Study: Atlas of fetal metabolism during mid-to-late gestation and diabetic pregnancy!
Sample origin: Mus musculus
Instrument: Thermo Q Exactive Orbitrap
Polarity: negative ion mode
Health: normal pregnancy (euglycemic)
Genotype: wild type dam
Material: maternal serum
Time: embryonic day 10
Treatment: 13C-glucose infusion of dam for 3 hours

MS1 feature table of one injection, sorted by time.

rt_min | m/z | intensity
5.84 | 417.1511 | 2.8e4
5.84 | 166.0293 | 2.4e4
5.84 | 194.9386 | 2.3e4
5.84 | 214.0204 | 1.8e4
5.84 | 208.0689 | 1.6e4
5.89 | 168.0762 | 2.2e5
5.89 | 206.0452 | 9.4e4
5.89 | 250.0354 | 8.0e4
5.89 | 152.0005 | 4.6e4
5.89 | 784.1463 | 3.1e4
5.89 | 94.9913 | 2.8e4
5.89 | 108.0277 | 2.5e4
5.89 | 134.9714 | 2.5e4
5.89 | 209.0891 | 2.2e4
5.89 | 215.0459 | 1.8e4
5.89 | 283.0769 | 1.7e4
5.89 | 179.0198 | 1.7e4
5.89 | 453.1356 | 1.5e4
5.89 | 358.8787 | 1.3e4
5.89 | 193.1065 | 1.3e4
5.94 | 217.1066 | 4.0e5
5.94 | 105.0177 | 2.8e5
5.94 | 187.1072 | 2.2e5
5.94 | 249.0061 | 1.4e5
5.94 | 342.0413 | 3.3e4
5.94 | 182.9959 | 3.1e4
5.94 | 174.9531 | 2.9e4
5.94 | 710.1471 | 2.4e4
5.94 | 353.0715 | 2.0e4
5.94 | 304.9795 | 2.0e4
5.94 | 158.0806 | 1.6e4
5.94 | 265.1467 | 1.5e4
5.94 | 335.9005 | 1.4e4
5.94 | 168.0568 | 1.4e4
5.99 | 177.0389 | 1.4e5
5.99 | 160.0057 | 8.6e4
5.99 | 178.0163 | 7.0e4
5.99 | 154.9456 | 5.8e4
5.99 | 116.0158 | 3.9e4
5.99 | 333.9710 | 3.5e4
5.99 | 327.0667 | 3.3e4
5.99 | 182.9445 | 3.1e4
5.99 | 155.0002 | 2.8e4
5.99 | 180.0582 | 2.5e4
5.99 | 308.0561 | 1.7e4
5.99 | 197.9562 | 1.6e4
5.99 | 215.1021 | 1.6e4
5.99 | 275.9340 | 1.5e4
5.99 | 236.0585 | 1.5e4
5.99 | 320.0883 | 1.3e4
6.05 | 182.9347 | 1.1e5
6.05 | 235.9523 | 6.8e4
6.05 | 115.0018 | 6.8e4
6.05 | 402.0916 | 5.4e4
6.05 | 153.0265 | 5.4e4
6.05 | 351.9814 | 4.6e4
6.05 | 331.0895 | 4.3e4
6.05 | 94.9687 | 3.0e4
6.05 | 145.0602 | 2.4e4
6.05 | 194.9044 | 2.4e4
6.05 | 289.1393 | 2.2e4
6.05 | 180.0378 | 2.0e4
6.05 | 308.0117 | 2.0e4
6.05 | 114.0411 | 2.0e4
6.05 | 116.9269 | 1.7e4
6.05 | 218.0292 | 1.7e4
6.05 | 305.0975 | 1.7e4
6.05 | 114.0002 | 1.4e4
6.05 | 209.0287 | 1.4e4
6.05 | 164.0336 | 1.4e4
6.10 | 131.0445 | 4.5e5
6.10 | 88.0388 | 4.0e5
6.10 | 202.0470 | 2.8e5
6.10 | 391.1527 | 2.2e5
6.10 | 354.0302 | 1.7e5
6.10 | 151.0595 | 1.7e5
6.10 | 383.1207 | 1.5e5
6.10 | 324.0709 | 1.2e5
6.10 | 242.0398 | 7.2e4
6.10 | 300.0381 | 5.9e4
6.10 | 128.0085 | 5.6e4
6.10 | 413.1345 | 4.8e4
6.10 | 795.2329 | 4.4e4
6.10 | 218.0210 | 3.8e4
6.10 | 334.1005 | 3.7e4
6.10 | 342.1324 | 3.5e4
6.10 | 411.0877 | 3.3e4
6.10 | 212.0219 | 3.2e4
6.10 | 405.1024 | 2.8e4
6.10 | 263.0985 | 2.4e4
6.10 | 200.0220 | 2.1e4
6.10 | 399.0942 | 2.0e4
6.10 | 170.0807 | 1.9e4
6.10 | 333.0106 | 1.8e4
6.10 | 258.0139 | 1.6e4
6.10 | 209.0652 | 1.5e4
6.10 | 263.0760 | 1.4e4
6.10 | 369.1754 | 1.3e4
6.16 | 277.0851 | 1.2e5
6.16 | 305.0098 | 1.0e5
